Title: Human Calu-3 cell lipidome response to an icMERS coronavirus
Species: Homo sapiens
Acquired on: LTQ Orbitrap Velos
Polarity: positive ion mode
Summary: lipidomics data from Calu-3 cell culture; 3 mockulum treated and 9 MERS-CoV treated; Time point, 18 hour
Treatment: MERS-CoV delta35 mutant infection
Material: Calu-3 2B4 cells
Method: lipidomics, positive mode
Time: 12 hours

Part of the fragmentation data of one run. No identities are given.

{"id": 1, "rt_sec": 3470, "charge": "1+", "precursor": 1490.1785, "msms": [[504.5223, 2], [505.5263, 1], [719.9041, 1], [720.8028, 5], [744.7567, 97], [745.7181, 100], [746.6932, 62], [758.7068, 14], [759.7216, 15], [760.6948, 8], [770.6921, 5], [771.7793, 2], [830.8832, 2], [831.8662, 1], [927.7377, 9], [928.7550, 8], [929.7233, 4], [1430.2352, 3], [1431.2405, 5]]}

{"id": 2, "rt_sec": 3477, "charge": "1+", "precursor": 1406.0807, "msms": [[330.9993, 1], [339.3316, 17], [340.3793, 7], [341.3502, 3], [364.2840, 42], [365.3752, 19], [366.3401, 3], [391.3590, 2], [462.4378, 3], [561.6219, 13], [562.6396, 13], [563.7720, 6], [684.8353, 4], [685.7511, 7], [686.7469, 3], [702.6462, 72], [703.6486, 100], [704.7136, 43], [836.6219, 2], [839.6979, 2], [843.7805, 1], [925.0883, 11], [926.0176, 18], [926.9647, 22], [952.9695, 2], [1154.1012, 1], [1265.0234, 4], [1330.2303, 1]]}

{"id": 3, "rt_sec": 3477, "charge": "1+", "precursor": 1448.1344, "msms": [[364.3260, 2], [603.6381, 9], [604.6498, 12], [605.6451, 8], [629.7194, 2], [702.4470, 3], [703.6184, 5], [704.6505, 2], [730.6411, 1], [743.5598, 2], [744.6841, 27], [745.6643, 45], [746.6566, 100], [770.7057, 2], [771.7131, 2], [967.1630, 2], [968.1122, 5], [968.9196, 5], [1388.3099, 1]]}

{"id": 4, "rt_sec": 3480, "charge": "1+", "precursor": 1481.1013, "msms": [[718.6656, 2], [720.6613, 100], [721.7059, 68], [732.5939, 2], [734.6202, 21], [735.7211, 15], [737.5905, 1], [745.8923, 1], [746.7378, 10], [747.7862, 15], [748.6617, 4], [759.9885, 3], [760.6813, 60], [761.7256, 42], [762.7436, 2], [774.7372, 14], [775.8522, 11], [806.7920, 2], [903.6804, 3], [904.8173, 3], [917.8318, 3], [918.8291, 1], [929.8651, 1], [932.0280, 2], [943.5934, 8], [944.7970, 11], [1421.7743, 3], [1422.3833, 8]]}

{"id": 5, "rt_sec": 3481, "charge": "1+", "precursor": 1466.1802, "msms": [[718.6422, 5], [719.6780, 8], [720.6634, 100], [721.6632, 23], [722.6660, 8], [732.6409, 1], [733.6257, 1], [734.6505, 13], [735.7399, 3], [744.7097, 11], [745.7209, 17], [746.6910, 97], [747.6872, 12], [748.6721, 5], [758.7516, 2], [759.6919, 3], [760.6733, 15], [761.7380, 2], [805.8302, 1], [831.8496, 1], [903.6733, 8], [904.7264, 1], [928.7579, 2], [929.7317, 10], [1406.4396, 1], [1407.2380, 8]]}

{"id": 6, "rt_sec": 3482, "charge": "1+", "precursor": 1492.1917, "msms": [[720.6544, 1], [721.7286, 2], [744.7271, 11], [745.8954, 20], [746.7595, 100], [747.7257, 24], [748.7307, 9], [758.7396, 2], [759.7674, 3], [760.7587, 17], [761.7273, 3], [762.8682, 1], [771.7629, 1], [774.6844, 1], [831.9296, 1], [927.9358, 1], [928.7946, 2], [929.7849, 8], [930.8590, 1], [1432.2471, 1], [1433.2686, 4]]}

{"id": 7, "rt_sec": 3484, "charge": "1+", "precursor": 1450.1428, "msms": [[364.2340, 5], [604.6807, 2], [702.5065, 5], [703.5734, 6], [704.6622, 3], [705.8190, 3], [706.6108, 3], [718.6740, 5], [720.7129, 3], [722.4860, 2], [730.7288, 3], [732.5730, 4], [744.8192, 6], [745.7385, 8], [746.6049, 68], [747.6223, 100], [748.7057, 72], [760.5593, 3], [823.7832, 2], [915.6769, 2], [924.8986, 3], [929.7998, 4], [930.6813, 2], [969.9637, 3], [970.8514, 2], [1308.8885, 2], [1337.8572, 3], [1407.1150, 2]]}

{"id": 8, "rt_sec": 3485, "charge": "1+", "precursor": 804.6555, "msms": [[184.0039, 3], [385.3307, 3], [386.4055, 6], [387.2883, 4], [418.3416, 14], [419.3433, 24], [420.3672, 13], [605.6514, 100], [619.6868, 7], [635.6227, 3], [663.7391, 3], [745.6430, 5], [746.7394, 26], [747.6458, 1], [786.7454, 7], [787.5650, 2]]}

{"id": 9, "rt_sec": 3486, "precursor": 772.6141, "msms": [[184.0335, 100], [185.0224, 15], [186.0281, 4], [504.4264, 3], [505.4516, 4], [506.4609, 3], [507.5259, 1], [631.6785, 5], [711.7038, 2], [712.6533, 7], [713.6027, 2], [729.6094, 1]]}

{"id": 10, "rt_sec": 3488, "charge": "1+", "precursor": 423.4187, "msms": [[95.1289, 1], [111.0617, 2], [125.0237, 1], [153.0959, 1], [163.1211, 1], [167.1372, 1], [181.0894, 1], [195.2051, 1], [209.1663, 1], [223.1815, 1], [251.2138, 1], [265.2119, 1], [331.3743, 4], [333.3845, 2], [349.3767, 13], [351.3719, 4], [367.3806, 1], [369.4033, 100]]}

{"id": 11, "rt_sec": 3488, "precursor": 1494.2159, "msms": [[720.6180, 3], [746.6805, 75], [747.6932, 100], [748.6925, 34], [749.8485, 2], [760.6641, 13], [761.7046, 16], [762.7008, 6], [774.7316, 2], [832.7542, 1], [929.7047, 6], [930.7258, 10], [931.7155, 5], [1434.1566, 3], [1435.1573, 4]]}

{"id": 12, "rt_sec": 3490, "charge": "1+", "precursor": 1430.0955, "msms": [[339.2665, 21], [364.2688, 21], [390.2791, 42], [392.3808, 1], [462.3228, 4], [561.5468, 10], [587.5679, 15], [684.6588, 3], [701.2513, 1], [702.5947, 69], [710.6158, 5], [725.6718, 2], [726.8217, 3], [728.0228, 12], [728.6630, 100], [950.8203, 52], [978.9180, 1], [1289.0850, 2]]}

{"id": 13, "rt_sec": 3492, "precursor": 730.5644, "msms": [[95.0853, 2], [97.1008, 2], [109.1015, 1], [135.1173, 2], [184.0731, 31], [247.2414, 1], [265.2517, 2], [266.2557, 2], [292.3003, 4], [293.3026, 5], [294.3068, 2], [339.2888, 64], [340.2922, 100], [341.2951, 63], [390.2761, 10], [391.2799, 18], [392.2825, 9], [712.5509, 2]]}

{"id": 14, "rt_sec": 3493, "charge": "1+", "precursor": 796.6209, "msms": [[183.9987, 100], [185.0003, 9], [185.9835, 1], [526.4292, 2], [527.4182, 3], [528.3568, 1], [613.6343, 5], [654.6393, 4], [655.6426, 30], [736.6602, 9], [737.5994, 32]]}

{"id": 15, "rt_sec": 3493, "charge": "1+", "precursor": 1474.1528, "msms": [[629.2656, 5], [669.3365, 3], [720.7045, 13], [730.6006, 12], [741.7332, 6], [744.8291, 6], [746.6530, 26], [768.7886, 8], [769.8027, 8], [772.5885, 100], [858.3831, 4], [894.5948, 5], [909.5358, 11], [995.0389, 4], [1054.8816, 10], [1333.3893, 13], [1456.0582, 3]]}

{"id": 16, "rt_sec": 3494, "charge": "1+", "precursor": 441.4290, "msms": [[369.4546, 1], [370.4427, 15], [424.4930, 100], [425.3468, 3]]}

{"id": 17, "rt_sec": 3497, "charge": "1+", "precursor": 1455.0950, "msms": [[339.2611, 13], [361.1964, 4], [362.2778, 3], [364.2349, 5], [390.2462, 37], [392.2363, 14], [393.2386, 6], [462.3290, 3], [562.5986, 3], [563.5825, 6], [587.5428, 11], [611.6509, 5], [613.6079, 4], [702.6702, 9], [703.6395, 15], [704.5759, 11], [710.5869, 6], [727.4226, 3], [728.5802, 100], [734.5203, 3], [752.5434, 35], [753.6387, 35], [754.5831, 19], [952.8654, 2], [953.8689, 5], [954.8700, 7], [975.9344, 7], [976.8240, 28]]}

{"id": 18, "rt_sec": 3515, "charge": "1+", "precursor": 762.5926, "msms": [[184.0226, 100], [185.0091, 11], [185.9877, 2], [294.3351, 4], [295.3157, 4], [296.2986, 1], [719.6082, 1]]}

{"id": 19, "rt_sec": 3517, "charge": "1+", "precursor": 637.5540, "msms": [[144.9721, 1], [149.0126, 2], [159.0525, 2], [171.0786, 2], [173.0991, 1], [183.0776, 2], [199.1233, 2], [201.1026, 2], [213.0966, 2], [225.2374, 2], [227.1337, 2], [289.2630, 3], [293.2246, 3], [295.2740, 1], [305.2609, 8], [307.2399, 100], [309.2470, 2], [311.2059, 5], [313.2762, 3], [329.2491, 2], [331.3076, 2], [333.3637, 3], [545.6592, 2], [563.5396, 2], [581.2523, 16], [601.5898, 2], [619.6205, 28], [620.5939, 2]]}

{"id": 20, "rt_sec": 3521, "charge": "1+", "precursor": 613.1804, "msms": [[149.0447, 27], [221.0842, 38], [222.0848, 25], [223.0806, 20], [239.0944, 11], [266.9999, 11], [267.9991, 11], [268.9952, 11], [281.0511, 17], [282.0510, 20], [283.0482, 19], [284.0479, 11], [285.0095, 16], [286.0095, 17], [287.0063, 19], [288.0058, 11], [299.0611, 9], [300.0620, 13], [301.0584, 12], [355.0695, 42], [356.0702, 81], [357.0673, 100], [358.0676, 100], [401.9844, 9], [402.9816, 16], [403.9818, 20], [417.0346, 9], [418.0342, 13]]}

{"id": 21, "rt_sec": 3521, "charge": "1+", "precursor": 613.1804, "msms": [[221.0665, 3], [222.1496, 4], [223.0958, 5], [224.1540, 1], [267.0399, 1], [268.0148, 2], [269.1046, 1], [281.0898, 3], [282.1443, 4], [283.0771, 4], [284.1339, 2], [355.1505, 36], [356.1399, 76], [357.1146, 98], [358.1105, 100], [359.0385, 1], [371.2856, 2], [372.1667, 5], [373.1447, 6], [374.1694, 6], [418.2242, 2], [580.1562, 15], [594.7165, 1], [596.1268, 11]]}

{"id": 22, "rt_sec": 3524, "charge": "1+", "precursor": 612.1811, "msms": [[147.0655, 8], [149.0445, 20], [221.0839, 36], [222.0843, 9], [223.0802, 15], [239.0944, 11], [266.9986, 10], [267.9980, 4], [268.9957, 10], [281.0506, 19], [282.0505, 9], [283.0480, 15], [285.0091, 18], [286.0091, 8], [287.0062, 13], [299.0610, 9], [300.0618, 5], [301.0587, 10], [355.0694, 62], [356.0699, 39], [357.0670, 100], [400.9836, 5], [401.9846, 7], [402.9812, 18], [415.0372, 4], [416.0352, 4], [417.0342, 13], [420.9924, 6]]}

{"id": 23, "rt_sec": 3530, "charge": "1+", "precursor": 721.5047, "msms": [[183.2098, 1], [184.0178, 100], [185.0537, 15], [186.0694, 2], [579.5464, 2], [580.7059, 11], [581.6341, 21], [598.7397, 1], [663.5564, 10]]}

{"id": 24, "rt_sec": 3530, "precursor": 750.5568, "msms": [[93.0714, 1], [95.0853, 2], [120.9659, 15], [121.1004, 2], [124.9995, 2], [126.8638, 2], [145.9976, 5], [164.0081, 35], [184.0730, 100], [185.0767, 38], [186.0774, 37], [187.0807, 5], [293.7362, 1], [304.1615, 1], [307.2984, 7], [361.2712, 3], [364.2632, 2], [387.2880, 9], [401.6677, 1], [438.3740, 1], [439.2225, 8], [587.5394, 10], [609.5191, 15], [627.5255, 2], [693.0535, 1], [707.4981, 62]]}

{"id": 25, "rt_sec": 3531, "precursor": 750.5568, "msms": [[163.9680, 2], [183.9824, 24], [184.9771, 12], [186.0146, 9], [186.9728, 1], [361.2725, 2], [364.2470, 12], [387.3900, 6], [390.2617, 7], [392.4176, 4], [412.3066, 3], [414.3727, 7], [439.3810, 2], [457.3420, 2], [459.3751, 1], [482.3552, 1], [587.5355, 2], [607.6307, 2], [608.6929, 1], [609.6019, 9], [625.6709, 1], [626.6305, 1], [627.6163, 4], [663.5361, 5], [707.5471, 100], [732.6360, 5], [750.5677, 9]]}

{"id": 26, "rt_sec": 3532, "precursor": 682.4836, "msms": [[147.0210, 4], [195.1736, 5], [277.2677, 4], [358.3562, 5], [370.4305, 4], [398.4765, 5], [426.3625, 8], [441.4978, 4], [442.4578, 18], [492.5704, 2], [508.5085, 3], [524.4509, 6], [537.0261, 20], [537.7453, 37], [558.6466, 26], [559.7048, 35], [562.6931, 34], [568.5432, 5], [569.8182, 12], [584.9205, 22], [624.7075, 4], [626.3386, 4], [644.4050, 10], [664.7310, 36], [665.7284, 100], [666.8521, 4], [673.5213, 6], [674.4504, 20]]}

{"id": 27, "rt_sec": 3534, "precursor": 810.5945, "msms": [[146.9816, 78], [184.0731, 38], [467.2530, 3], [469.2688, 1], [506.3610, 1], [526.3253, 1], [605.5502, 44], [627.5314, 100], [751.5236, 60], [810.5974, 35]]}

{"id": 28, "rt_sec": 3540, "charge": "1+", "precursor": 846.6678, "msms": [[184.0358, 10], [659.7988, 2], [660.7364, 3], [661.8146, 40], [663.6877, 3], [684.7981, 1], [705.6672, 100], [706.4858, 1], [723.6812, 2], [748.4754, 1], [786.6775, 8], [787.7595, 50], [788.7297, 39], [800.9203, 1], [828.8604, 3], [829.9455, 1]]}

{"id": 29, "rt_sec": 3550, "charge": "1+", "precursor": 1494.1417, "msms": [[605.5893, 52], [606.5950, 57], [607.6498, 23], [706.6245, 11], [720.7986, 11], [721.6715, 4], [732.7028, 3], [734.5579, 9], [735.8508, 4], [746.6572, 78], [747.6953, 100], [748.7461, 41], [760.6920, 17], [761.7666, 14], [762.7996, 11], [772.7690, 11], [773.6875, 7], [788.7867, 24], [791.5836, 4], [792.7539, 4], [871.5707, 3], [929.6968, 4], [930.6890, 12], [931.8440, 6], [957.1266, 3], [971.7595, 4], [1348.1627, 3], [1435.1224, 9]]}

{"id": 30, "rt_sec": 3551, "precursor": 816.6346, "msms": [[183.9937, 100], [184.9893, 29], [186.0069, 10], [385.3514, 2], [432.3943, 6], [505.4476, 1], [551.4960, 1], [631.6666, 10], [633.7530, 1], [675.7590, 1], [693.6613, 1], [718.6823, 2], [757.6328, 14], [773.6038, 1], [798.7914, 3]]}

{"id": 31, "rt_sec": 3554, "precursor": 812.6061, "msms": [[184.0143, 4], [627.6749, 3], [628.6505, 14], [629.6349, 5], [751.9693, 16], [752.6655, 100], [753.5376, 30]]}

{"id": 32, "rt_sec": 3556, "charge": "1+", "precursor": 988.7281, "msms": [[289.1830, 23], [352.0751, 18], [385.3394, 9], [508.4280, 7], [512.5325, 10], [548.7031, 23], [606.5668, 10], [646.7491, 76], [664.6110, 11], [739.8724, 7], [743.8278, 24], [775.6136, 13], [777.5547, 12], [802.5597, 7], [808.6024, 8], [810.6422, 22], [812.8737, 12], [820.6100, 26], [824.8088, 11], [846.4341, 7], [855.1573, 11], [891.4564, 7], [906.9336, 12], [928.7164, 15], [929.6963, 20], [962.1371, 7], [970.7079, 100], [971.9496, 7]]}

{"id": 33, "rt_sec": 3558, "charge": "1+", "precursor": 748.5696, "msms": [[183.9968, 29], [184.9962, 6], [186.0750, 2], [364.2701, 1], [605.6251, 9], [606.7101, 16], [607.6141, 100]]}

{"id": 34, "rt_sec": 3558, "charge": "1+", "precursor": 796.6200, "msms": [[183.9815, 100], [510.4126, 1], [613.5858, 2], [615.6862, 2], [633.5391, 1], [654.5787, 3], [655.6060, 57], [735.5614, 3], [736.5753, 38], [737.5679, 19], [752.5281, 6], [753.5726, 1]]}

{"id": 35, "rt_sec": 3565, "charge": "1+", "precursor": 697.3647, "msms": [[209.1110, 2], [305.3001, 17], [323.2962, 100], [340.0287, 28], [678.0579, 3], [679.0129, 7], [680.2687, 75]]}

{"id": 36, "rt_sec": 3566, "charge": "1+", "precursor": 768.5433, "msms": [[95.0851, 5], [97.1008, 4], [109.1010, 4], [111.1167, 3], [120.9660, 54], [121.1011, 2], [135.1164, 2], [145.9977, 5], [146.9816, 42], [164.0082, 96], [184.0732, 70], [236.2371, 5], [250.2527, 5], [265.2526, 6], [267.2681, 2], [341.3042, 6], [362.2776, 3], [441.2376, 10], [443.2513, 4], [461.2626, 4], [563.5393, 36], [585.5221, 18], [605.5500, 100], [627.5316, 99], [645.5425, 4], [670.4763, 2], [709.5141, 57], [725.5076, 17]]}

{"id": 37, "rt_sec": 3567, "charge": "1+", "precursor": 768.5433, "msms": [[163.9479, 2], [184.0390, 4], [406.4128, 3], [407.3832, 4], [408.3906, 2], [563.6604, 2], [585.7205, 2], [588.6489, 5], [605.7076, 2], [606.7065, 2], [613.7471, 3], [627.6481, 49], [645.6774, 3], [708.7404, 7], [709.6307, 100], [725.5969, 63], [750.7753, 1]]}

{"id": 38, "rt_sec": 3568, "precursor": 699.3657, "msms": [[151.1982, 2], [153.1900, 3], [193.1902, 1], [222.2059, 1], [250.2973, 1], [266.3222, 2], [305.3816, 8], [323.3076, 64], [324.3772, 27], [339.9729, 8], [341.0431, 11], [342.0367, 14], [369.1963, 1], [434.3419, 1], [454.4601, 1], [475.5075, 2], [587.5120, 1], [641.7155, 3], [664.5865, 1], [680.0466, 3], [680.9642, 7], [682.4007, 100]]}

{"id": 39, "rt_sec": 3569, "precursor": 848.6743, "msms": [[184.0003, 100], [184.7784, 2], [221.9863, 4], [476.5308, 2], [564.2126, 2], [566.3253, 2], [575.6013, 2], [594.0526, 2], [627.7048, 3], [641.7507, 4], [649.6765, 10], [662.8176, 3], [663.7477, 12], [665.1387, 2], [665.7687, 8], [707.5998, 44], [747.7059, 30], [748.7799, 2], [761.6552, 3], [766.6884, 11], [772.0114, 3], [782.7158, 3], [789.6214, 52], [790.7635, 31], [805.6631, 2], [810.7589, 9], [830.8619, 14], [831.7427, 6]]}

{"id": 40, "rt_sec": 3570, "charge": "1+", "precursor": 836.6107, "msms": [[95.0852, 1], [109.1010, 1], [124.9996, 1], [146.9816, 98], [184.0731, 39], [207.9973, 1], [265.2521, 3], [293.2839, 3], [467.2531, 6], [495.2838, 3], [504.3443, 2], [532.3744, 2], [631.5649, 54], [653.5463, 100], [777.5396, 27], [836.6143, 10]]}

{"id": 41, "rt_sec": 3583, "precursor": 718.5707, "msms": [[183.9721, 100], [325.3484, 2], [326.3358, 5], [327.3264, 2], [339.2958, 6], [340.2935, 9], [341.3013, 6], [353.3889, 1], [354.3015, 1], [364.2861, 4], [365.3283, 5], [366.2548, 2], [378.3067, 32], [379.2990, 46], [380.2866, 26], [392.2784, 11], [393.3142, 21], [394.3306, 11], [406.3315, 1], [478.3949, 6], [480.3655, 1], [577.5693, 87], [699.7331, 4], [700.6257, 20], [701.7316, 2]]}

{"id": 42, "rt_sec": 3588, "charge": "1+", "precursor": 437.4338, "msms": [[97.0834, 1], [111.0955, 1], [125.0860, 1], [139.0914, 1], [149.0889, 1], [153.0784, 1], [181.1223, 1], [195.1827, 1], [223.2281, 1], [251.2469, 1], [265.2708, 1], [345.4113, 5], [363.4286, 15], [365.4201, 4], [383.4438, 100]]}

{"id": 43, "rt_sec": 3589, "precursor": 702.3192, "msms": [[266.3358, 1], [339.3270, 24], [364.2795, 100], [390.3230, 3], [392.4469, 5], [684.6591, 14]]}

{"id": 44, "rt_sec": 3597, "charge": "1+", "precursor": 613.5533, "msms": [[203.0901, 5], [262.2070, 20], [269.2566, 7], [271.2544, 8], [279.2097, 15], [287.1484, 21], [289.2504, 7], [305.2787, 12], [307.2700, 100], [354.9924, 25], [356.1251, 46], [357.1499, 63], [358.0804, 54], [359.0811, 13], [373.1973, 5], [501.4034, 6], [511.5245, 6], [521.5891, 8], [539.5954, 8], [555.5479, 9], [557.4579, 28], [568.6473, 9], [577.6107, 9], [580.0976, 8], [581.0565, 6], [595.5887, 79], [596.4809, 28], [597.5627, 6]]}

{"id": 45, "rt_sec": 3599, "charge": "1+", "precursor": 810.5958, "msms": [[95.0852, 1], [97.1007, 1], [146.9816, 100], [184.0731, 32], [265.2524, 2], [267.2681, 1], [467.2530, 6], [469.2673, 2], [504.3449, 1], [506.3585, 2], [526.3284, 1], [605.5500, 53], [627.5312, 86], [751.5233, 29], [810.6013, 10]]}

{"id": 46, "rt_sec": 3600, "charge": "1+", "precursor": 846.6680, "msms": [[120.9660, 3], [124.9995, 3], [134.1279, 1], [146.9816, 4], [164.0069, 3], [184.0729, 100], [218.2150, 1], [226.7450, 1], [289.9752, 1], [510.3835, 2], [517.6251, 1], [661.6104, 13], [663.5643, 3], [674.9425, 1], [705.5690, 11], [787.5524, 7]]}

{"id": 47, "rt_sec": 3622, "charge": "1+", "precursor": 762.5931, "msms": [[184.0204, 100], [184.9801, 13], [185.9697, 3], [577.5499, 3], [621.6883, 4], [638.7477, 3], [663.5074, 3], [744.8116, 1]]}

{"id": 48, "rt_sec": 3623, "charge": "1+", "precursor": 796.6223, "msms": [[183.9644, 100], [369.4041, 1], [528.3877, 4], [613.6387, 3], [634.8082, 1], [654.7072, 6], [655.6361, 99], [698.5408, 1], [735.6066, 3], [736.5916, 36], [737.6124, 29], [752.6367, 4], [753.5526, 3], [778.7313, 1], [782.6041, 1]]}

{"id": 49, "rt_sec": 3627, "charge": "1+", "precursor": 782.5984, "msms": [[184.0008, 2], [264.2374, 2], [294.3458, 2], [295.2495, 2], [356.4056, 1], [364.2860, 1], [365.3500, 1], [389.3243, 22], [390.3192, 41], [391.3578, 22], [392.3352, 83], [393.2977, 100], [394.2743, 41], [419.3483, 1], [590.5992, 4], [599.5765, 6], [602.6347, 67], [604.6594, 6], [620.6160, 28], [640.7480, 2], [641.6036, 16], [723.5082, 68], [739.5260, 2], [763.5878, 13], [764.7103, 25]]}

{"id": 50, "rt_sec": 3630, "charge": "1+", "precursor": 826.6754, "msms": [[95.0851, 1], [120.9659, 5], [124.0363, 2], [124.9998, 2], [146.9812, 1], [164.0072, 1], [184.0730, 100], [185.0768, 5], [186.0772, 3], [222.0135, 16], [283.2298, 1], [306.3643, 1], [311.3516, 1], [341.3031, 3], [373.7576, 1], [392.3952, 1], [420.0158, 1], [486.1304, 1], [487.2155, 1], [605.5493, 7], [621.5775, 1], [627.5325, 7], [643.5845, 9], [685.5470, 3], [725.5099, 2], [767.4636, 1], [767.5759, 6], [783.5305, 4]]}

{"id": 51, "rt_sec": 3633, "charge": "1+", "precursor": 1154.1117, "msms": [[587.6617, 66], [588.6534, 100], [589.6626, 52], [759.8390, 2], [849.9886, 1], [866.6795, 1], [884.0671, 1], [999.8484, 1], [1135.9460, 4], [1146.1641, 1]]}
